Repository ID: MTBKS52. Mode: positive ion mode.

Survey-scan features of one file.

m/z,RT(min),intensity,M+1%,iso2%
415.208,2.84,2.0e0,-,-
117.937,2.85,1.6e1,-,-
112.955,2.85,1.1e1,-,-
219.058,2.86,5.1e1,-,-
178.993,2.86,3.0e0,-,-
130.967,2.87,5.9e1,-,-
110.018,2.87,1.0e1,-,-
184.980,2.87,6.1e0,-,-
102.083,2.87,5.5e0,-,-
169.964,2.88,8.1e0,-,-
186.953,2.90,2.6e1,-,-
169.974,2.90,8.1e0,-,-
131.929,2.90,4.1e0,-,-
128.953,2.91,5.8e1,-,-
159.963,2.91,8.3e0,-,-
483.142,2.91,2.0e0,-,-
171.988,2.92,9.1e0,-,-
186.179,2.92,2.0e0,-,-
447.188,2.92,2.0e0,-,-
135.104,2.93,4.0e1,-,-
476.186,2.93,2.3e1,-,-
111.018,2.93,2.5e1,-,-
303.884,2.95,4.1e0,-,-
130.969,2.96,6.6e1,-,-
100.505,2.97,7.1e0,-,-
137.979,2.97,4.1e0,-,-
193.940,2.97,4.1e0,-,-
102.099,2.98,6.4e0,-,-
115.965,2.98,2.1e1,-,-
146.951,2.98,2.0e0,-,-
114.964,2.99,1.2e1,-,-
258.898,2.99,5.1e0,-,-
193.907,2.99,3.6e0,-,-
176.994,3.00,3.0e0,-,-
183.968,3.00,2.0e0,-,-
115.962,3.01,1.1e1,-,-
141.962,3.02,5.3e1,-,-
114.066,3.02,6.1e0,-,-
158.009,3.02,5.1e0,-,-
112.013,3.04,1.3e1,-,-
